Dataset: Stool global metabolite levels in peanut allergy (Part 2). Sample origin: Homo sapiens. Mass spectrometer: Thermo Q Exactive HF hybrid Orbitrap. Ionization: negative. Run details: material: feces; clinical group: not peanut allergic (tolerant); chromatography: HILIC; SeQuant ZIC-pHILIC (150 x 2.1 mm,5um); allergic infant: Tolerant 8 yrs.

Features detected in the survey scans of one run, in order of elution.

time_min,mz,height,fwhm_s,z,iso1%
7.86,205.4004,3.4e4,12,-,-
7.88,230.1032,1.8e5,17,-,-
7.88,297.1091,1.3e5,16,-,-
7.88,189.0401,1.3e5,24,-,-
7.88,188.0347,1.1e5,12,-,-
7.88,185.0562,1.1e5,18,-,-
7.88,275.0771,8.7e4,20,-,-
7.88,149.0601,8.4e4,35,-,-
7.88,139.0393,6.0e4,8,-,-
7.88,199.1699,5.3e4,12,-,-
7.88,291.0727,5.1e4,11,-,-
7.88,262.0929,5.1e4,9,-,-
7.88,326.1243,5.0e4,9,-,-
7.88,227.0557,4.8e4,11,-,-
7.88,215.0921,4.6e4,16,-,-
7.88,241.1192,4.4e4,11,-,-
7.88,107.8703,4.3e4,12,-,-
7.88,288.1085,4.1e4,48,-,-
7.88,77.9371,3.6e4,25,-,-
7.90,171.0769,1.7e5,18,-,-
7.90,121.0287,1.3e5,8,-,-
7.90,269.0665,1.2e5,12,-,-
7.90,165.0300,9.6e4,15,-,-
7.90,302.0516,8.8e4,9,-,-
7.90,286.0933,8.0e4,15,-,-
7.90,218.1031,7.4e4,23,-,-
7.90,133.0498,5.7e4,29,-,-
7.90,197.0120,4.9e4,8,-,-
7.90,85.0284,4.7e4,13,-,-
7.90,115.0027,4.6e4,17,-,-
7.90,98.0238,4.6e4,14,-,-
7.90,217.0348,4.1e4,23,-,-
7.90,282.2520,3.8e4,10,-,-
7.90,285.1344,3.7e4,11,-,-
7.90,428.1194,3.6e4,11,-,-
7.90,169.0499,3.6e4,16,-,-
7.90,261.1343,3.4e4,28,-,-
7.93,231.0507,1.9e5,20,-,-
7.93,231.1233,1.9e5,13,-,-
7.93,201.0402,1.1e5,19,-,-
7.93,101.0234,9.3e4,23,-,-
7.93,90.9702,9.2e4,39,-,-
7.93,219.0506,8.7e4,29,-,-
7.93,95.9791,8.3e4,37,-,-
7.93,171.1384,8.2e4,57,-,-
7.93,234.0978,8.2e4,12,-,-
7.93,143.0453,6.6e4,11,-,-
7.93,241.0386,6.5e4,8,-,-
7.93,80.0107,6.5e4,20,-,-
7.93,235.1702,5.7e4,9,-,-
7.93,225.0765,5.3e4,6,-,-
7.93,114.0551,5.0e4,19,-,-
7.93,129.0184,3.8e4,20,-,-
7.93,394.1252,3.7e4,8,-,-
7.95,79.9556,7.4e4,9,-,-
7.95,140.9855,7.3e4,13,-,-
7.95,209.0120,5.8e4,14,-,-
7.95,138.0553,4.9e4,9,-,-
7.95,156.0657,4.8e4,12,-,-
7.95,256.1916,4.4e4,10,-,-
7.95,217.0827,4.4e4,11,-,-
7.95,128.0972,4.4e4,13,-,-
7.98,136.0396,2.0e5,13,-,-
7.98,138.9752,9.7e4,7,-,-
7.98,115.0391,7.8e4,17,-,-
7.98,131.0341,5.7e4,30,-,-
7.98,299.1501,4.1e4,15,-,-
7.98,201.0476,3.7e4,12,-,-
7.98,124.0006,3.5e4,11,-,-
8.00,193.0712,1.4e5,32,-,-
8.00,204.0299,1.3e5,14,-,-
8.00,165.0411,1.3e5,20,-,-
8.00,374.1126,7.2e4,13,-,-
8.00,432.1176,5.9e4,13,-,-
8.00,447.1177,5.8e4,15,-,-
8.00,403.1033,5.1e4,15,-,-
8.00,173.0924,4.8e4,9,-,-
8.00,167.0014,4.8e4,9,-,-
8.00,131.0705,4.8e4,12,-,-
8.00,368.0419,4.5e4,12,-,-
8.00,300.0755,4.4e4,7,-,-
8.00,215.1031,3.8e4,16,-,-
8.00,128.0441,3.6e4,15,-,-
8.00,73.0170,3.6e4,25,-,-
8.03,152.0347,1.5e5,17,-,-
8.03,277.0927,1.4e5,34,-,-
8.03,147.0291,1.3e5,15,-,-
8.03,327.0867,1.1e5,12,-,-
8.03,135.0444,9.0e4,39,-,-
8.03,96.9688,8.3e4,33,-,-
8.03,142.0502,8.0e4,12,-,-
8.03,344.1012,7.5e4,12,-,-
8.03,373.0812,6.5e4,11,-,-
8.03,222.9891,6.4e4,15,-,-
8.03,211.0719,5.4e4,23,-,-
8.03,342.0866,5.3e4,9,-,-
8.03,172.0244,5.3e4,11,-,-
8.03,361.0807,5.0e4,6,-,-
8.03,117.0183,4.5e4,27,-,-
8.03,329.0546,4.4e4,12,-,-
8.03,351.1561,4.1e4,17,-,-
8.03,400.0918,4.0e4,17,-,-
8.05,138.6180,9.0e4,12,-,-
8.05,139.3960,8.7e4,14,-,-
8.05,247.1086,6.5e4,11,-,-
8.05,138.0555,5.9e4,9,-,-
8.05,281.0167,5.4e4,6,-,-
8.05,201.0073,5.2e4,7,-,-
8.05,229.1555,4.5e4,14,-,-
8.05,429.1798,4.0e4,10,-,-
8.05,215.8373,3.9e4,7,-,-
8.05,284.2674,3.8e4,11,-,-
8.08,79.9557,1.2e5,12,-,-
8.08,91.0389,7.6e4,24,-,-
8.08,371.0656,7.4e4,12,-,-
8.08,445.1020,7.3e4,15,-,-
8.08,375.0961,6.7e4,9,-,-
8.08,359.0653,4.8e4,12,-,-
8.08,155.0541,4.7e4,4,-,-
8.08,102.0550,4.7e4,25,-,-
8.08,204.9785,4.4e4,9,-,-
8.08,124.0397,4.3e4,12,-,-
8.08,94.9962,4.1e4,26,-,-
8.08,142.0866,4.0e4,10,-,-
8.08,89.0384,3.9e4,14,-,-
8.08,403.0916,3.8e4,17,-,-
8.08,169.0974,3.7e4,33,-,-
8.08,176.0923,3.6e4,29,-,-
8.11,143.1070,1.8e5,23,-,-
8.11,391.0917,1.3e5,20,-,-
8.11,79.9561,9.8e4,12,-,-
8.11,144.5801,7.1e4,14,-,-
8.11,190.0716,6.4e4,23,-,-
8.11,363.1083,6.3e4,12,-,-
8.11,142.0502,6.2e4,11,-,-
8.11,74.9896,6.0e4,17,-,-
8.11,233.0960,5.6e4,11,-,-
8.11,126.9043,4.9e4,9,-,-
8.11,244.0825,3.8e4,12,-,-
8.11,459.0964,3.7e4,8,-,-
8.13,463.1132,1.5e5,20,-,-
8.13,202.0175,1.5e5,16,-,-
8.13,229.1080,1.5e5,26,-,-
8.13,121.0286,1.5e5,48,-,-
8.13,143.0343,1.2e5,30,-,-
8.13,146.5489,1.1e5,18,-,-
8.13,276.0992,1.0e5,15,-,-
8.13,319.0820,9.6e4,15,-,-
8.13,214.0829,7.9e4,15,-,-
8.13,256.0826,7.3e4,39,-,-
8.13,92.0206,6.4e4,42,-,-
8.13,127.0394,4.8e4,10,-,-
8.13,144.0294,4.4e4,13,-,-
8.13,178.9989,3.5e4,6,-,-
8.16,274.0934,1.0e5,19,-,-
8.16,405.1075,5.8e4,11,-,-
8.16,88.0476,4.3e4,25,-,-
8.16,170.0454,4.2e4,30,-,-
8.16,94.9627,4.1e4,15,-,-
8.16,117.0739,3.8e4,11,-,-
8.16,255.1237,3.7e4,6,-,-
8.18,115.0756,1.2e5,11,-,-
8.18,151.0803,9.4e4,9,-,-
8.18,176.0018,7.2e4,14,-,-
8.18,103.9979,6.6e4,24,-,-
8.18,123.9014,6.2e4,18,-,-
8.18,241.0831,5.8e4,11,-,-
8.18,197.0451,3.8e4,15,-,-
8.18,229.0826,3.7e4,13,-,-
8.21,301.2583,2.2e5,11,1,17
8.21,244.0284,1.6e5,14,-,-
8.21,508.2181,1.3e5,12,1,23
8.21,150.1111,1.1e5,16,-,-
8.21,441.1553,6.0e4,12,-,-
8.21,96.9688,5.5e4,10,-,-
8.21,181.0500,5.1e4,20,-,-
8.21,183.0327,5.0e4,17,-,-
8.21,257.1143,4.4e4,12,-,-
8.21,93.0178,3.8e4,25,-,-
8.21,229.1189,3.4e4,6,-,-
8.24,603.3386,2.0e5,11,1,34
8.24,203.0822,1.9e5,18,-,-
8.24,283.1298,1.4e5,15,-,-
8.24,335.0620,8.9e4,35,-,-
8.24,177.0763,6.5e4,27,-,-
8.24,124.9906,5.4e4,10,-,-
8.24,300.3528,5.2e4,10,-,-
8.24,119.0342,4.6e4,9,-,-
8.24,94.0288,4.6e4,12,-,-
8.24,80.9640,4.2e4,22,-,-
8.24,157.0863,4.0e4,21,-,-
8.24,227.0227,3.3e4,20,-,-
8.26,187.0608,2.2e5,18,1,13
8.26,347.0983,2.0e5,14,1,18
8.26,390.3014,1.7e5,24,1,23
8.26,115.0756,1.0e5,17,-,-
8.26,323.1476,7.1e4,13,-,-
8.26,218.0667,6.9e4,18,-,-
8.26,115.0392,6.5e4,14,-,-
8.26,80.0107,6.1e4,27,-,-
8.26,259.0723,5.6e4,18,-,-
8.26,302.4102,5.1e4,7,-,-
8.26,171.0294,5.0e4,10,-,-
8.26,93.0003,4.2e4,20,-,-
8.26,171.1019,3.9e4,22,-,-
8.26,232.0725,3.3e4,12,-,-
8.28,189.0334,2.3e5,18,-,-
8.28,301.0735,2.2e5,12,1,21
8.28,121.0287,1.4e5,29,-,-
8.28,245.1392,1.1e5,25,-,-
8.28,553.2506,1.0e5,13,1,27
8.28,150.1124,1.0e5,11,-,-
8.28,137.0349,8.3e4,17,-,-
8.28,199.0244,7.8e4,16,-,-
8.28,182.0452,6.7e4,16,-,-
8.28,299.9294,4.6e4,9,-,-
8.28,625.2716,4.2e4,13,-,-
8.28,117.0549,4.0e4,22,-,-
8.28,130.0502,3.9e4,13,-,-
8.28,295.0938,3.4e4,11,-,-
8.30,301.2616,2.4e5,10,1,15
8.30,245.0664,1.1e5,53,-,-
8.30,287.0772,1.1e5,22,-,-
8.30,229.0716,8.9e4,20,-,-
8.30,263.0773,8.3e4,89,-,-
8.30,487.1950,6.7e4,10,-,-
8.30,135.0445,6.4e4,17,-,-
8.30,122.0652,5.7e4,21,-,-
8.30,131.0342,5.0e4,22,-,-
8.30,87.0075,4.7e4,16,-,-
8.30,194.0565,3.7e4,6,-,-
8.30,253.1304,3.6e4,12,-,-
8.30,265.0719,3.5e4,14,-,-
8.30,239.0594,3.5e4,31,-,-
8.30,87.0587,3.4e4,22,-,-
8.33,266.1145,1.4e5,16,-,-
8.33,200.0561,1.2e5,16,-,-
8.33,307.1034,1.2e5,66,-,-
8.33,201.1241,9.8e4,17,-,-
8.33,101.0234,8.6e4,24,-,-
8.33,259.0824,7.0e4,24,-,-
8.33,96.9687,6.8e4,20,-,-
8.33,149.0602,6.4e4,11,-,-
8.33,108.0494,6.0e4,11,-,-
8.33,159.0293,5.9e4,19,-,-
8.33,207.0871,5.2e4,17,-,-
8.33,88.0393,4.4e4,31,-,-
8.33,166.9568,4.1e4,22,-,-
8.33,117.0185,3.7e4,20,-,-
8.33,302.0881,3.5e4,7,-,-
8.33,295.1299,3.4e4,10,-,-
8.33,273.1456,3.4e4,9,-,-
8.33,478.2297,3.3e4,7,-,-
8.36,214.0717,8.7e4,28,-,-
8.36,197.0815,8.6e4,19,-,-
8.36,397.1615,5.9e4,22,-,-
8.36,169.0172,5.7e4,10,-,-
8.36,287.1248,5.3e4,20,-,-
8.36,175.0243,4.1e4,13,-,-
8.38,91.0389,6.9e4,17,-,-
8.38,263.0559,3.7e4,12,-,-
8.40,103.9979,5.4e4,14,-,-
8.40,287.1501,5.3e4,22,-,-
8.40,71.0127,4.7e4,31,-,-
8.40,271.1303,3.8e4,17,-,-
8.40,241.1777,3.5e4,15,-,-
8.40,227.0671,3.3e4,16,-,-
8.43,113.0235,8.2e4,29,-,-
8.43,108.0495,4.1e4,11,-,-
8.45,201.0513,1.6e5,14,-,-
8.45,304.1036,1.2e5,14,1,15
8.45,189.0876,1.1e5,24,-,-
8.45,120.5512,9.5e4,16,-,-
8.45,108.9956,9.4e4,11,-,-
8.45,265.0929,6.8e4,61,-,-
8.45,74.9926,5.1e4,24,-,-
8.45,128.0346,4.5e4,10,-,-
8.45,220.0823,4.4e4,39,-,-
8.45,243.0509,4.0e4,14,-,-
8.45,204.0298,4.0e4,19,-,-
8.45,351.1558,3.8e4,31,-,-
8.47,157.0501,1.4e5,53,-,-
8.47,289.0929,1.2e5,24,1,13
8.47,217.0286,5.0e4,16,-,-
8.47,155.0542,5.0e4,15,-,-
8.47,149.0603,4.4e4,9,-,-
8.47,122.0653,3.8e4,7,-,-
8.47,146.0815,3.6e4,13,-,-
8.50,261.0616,1.1e5,24,-,-
8.50,137.0601,6.9e4,17,-,-
8.50,311.1171,5.1e4,14,-,-
8.50,92.0206,4.8e4,18,-,-
8.50,188.0560,4.8e4,29,-,-
8.50,115.0393,4.6e4,15,-,-
8.50,127.0393,4.6e4,27,-,-
8.50,165.0222,3.9e4,5,-,-
8.50,232.0572,3.8e4,17,-,-
8.52,171.0658,1.2e5,14,-,-
8.52,181.0865,9.1e4,17,-,-
8.52,193.0172,6.5e4,38,-,-
8.52,254.1033,5.6e4,31,-,-
8.54,101.0234,1.1e5,11,-,-
8.54,91.0389,4.5e4,24,-,-
8.54,119.0343,3.4e4,16,-,-
8.57,115.0756,9.0e4,7,-,-
8.57,95.9791,6.0e4,30,-,-
8.57,173.0560,4.8e4,14,-,-
8.57,123.9013,4.6e4,19,-,-
8.57,171.1385,4.3e4,17,-,-
8.59,272.0777,1.5e5,18,1,12
8.59,198.0404,1.2e5,15,-,-
8.59,397.1868,6.1e4,17,-,-
8.59,259.1662,5.6e4,14,-,-
8.59,143.0708,5.3e4,15,-,-
8.59,283.0781,4.7e4,25,-,-
8.61,101.0234,7.3e4,29,-,-
8.61,137.0602,4.8e4,7,-,-
8.61,291.0723,3.4e4,23,-,-
8.64,145.0613,6.5e4,19,-,-
8.64,246.0983,4.2e4,34,-,-
8.66,247.1186,1.6e5,14,1,14
8.66,188.0672,1.2e5,20,-,-
8.66,305.1352,1.1e5,18,-,-
8.66,173.0449,8.0e4,11,-,-
8.66,149.0603,7.0e4,19,-,-
8.66,333.0955,5.6e4,19,-,-
8.66,198.0895,5.0e4,19,-,-
8.66,207.0510,4.8e4,16,-,-
8.66,152.0349,4.6e4,18,-,-
8.66,329.2195,3.4e4,31,-,-
8.66,195.0327,3.4e4,20,-,-
8.66,279.0873,3.3e4,15,-,-
8.68,186.0769,2.2e5,13,1,6
8.68,261.1344,7.4e4,15,-,-
8.68,214.0831,7.1e4,19,-,-
8.68,93.5458,6.5e4,10,-,-
8.68,98.0237,3.4e4,62,-,-
8.68,94.9967,3.4e4,14,-,-
8.70,204.0510,1.9e5,11,1,9
8.70,173.0451,7.9e4,21,-,-
8.70,173.0564,6.9e4,20,-,-
8.70,331.1187,5.6e4,24,-,-
8.70,243.0620,5.3e4,16,-,-
8.70,113.0236,4.9e4,24,-,-
8.70,131.0343,3.7e4,25,-,-
8.70,127.0393,3.5e4,19,-,-
8.70,239.0596,3.5e4,20,-,-
8.70,231.1236,3.4e4,16,-,-
8.72,180.0522,1.2e5,17,-,-
8.72,121.0287,9.7e4,18,-,-
8.72,103.9980,5.5e4,14,-,-
8.72,209.0121,5.3e4,28,-,-
8.72,254.1146,4.9e4,13,-,-
8.72,145.0501,3.7e4,21,-,-
8.72,113.0600,3.4e4,12,-,-
8.75,210.0769,6.7e4,16,-,-
8.75,125.0349,6.5e4,10,-,-
8.75,305.1604,5.2e4,23,-,-
8.75,87.0077,4.0e4,41,-,-
8.77,249.0614,1.2e5,46,-,-
8.77,124.0397,6.0e4,16,-,-
8.77,172.0611,5.5e4,19,-,-
8.77,147.0657,5.3e4,37,-,-
8.77,203.0671,4.9e4,23,-,-
8.77,349.0709,4.7e4,17,-,-
8.77,175.0798,3.8e4,13,-,-
8.77,143.0709,3.8e4,10,-,-
8.77,117.0186,3.6e4,17,-,-
8.80,283.0395,2.2e5,17,1,11
8.80,115.0392,3.9e4,21,-,-
8.80,81.0447,3.9e4,15,-,-
8.80,96.9765,3.7e4,28,-,-
8.83,143.0345,4.5e4,13,-,-
8.85,98.0362,1.3e5,13,-,-
8.85,132.0659,1.0e5,15,-,-
8.85,103.9979,4.6e4,30,-,-
8.85,125.0349,4.3e4,6,-,-
8.85,153.0387,3.4e4,12,-,-
8.88,135.0445,7.7e4,49,-,-
8.88,206.0820,5.9e4,13,-,-
8.88,128.3951,4.9e4,18,-,-
8.88,150.0555,4.8e4,21,-,-
8.88,216.0511,4.4e4,19,-,-
8.88,129.0550,4.4e4,19,-,-
8.88,123.9012,4.4e4,8,-,-
8.88,91.0390,4.2e4,13,-,-
8.88,363.1197,3.9e4,14,1,37
8.88,153.0916,3.8e4,13,-,-
8.88,92.0207,3.7e4,23,-,-
8.88,264.1088,3.4e4,18,-,-
8.90,223.0820,1.8e5,26,1,9
8.90,88.0393,1.4e5,11,-,-
8.90,237.0613,1.2e5,19,-,-
8.90,203.0560,6.1e4,15,-,-
8.90,185.0451,4.8e4,37,-,-
8.90,158.0818,4.5e4,29,-,-
8.90,239.1138,3.6e4,18,-,-
8.90,192.9806,3.4e4,16,-,-
8.90,167.0710,3.4e4,11,-,-
8.92,193.0713,1.9e5,17,-,-
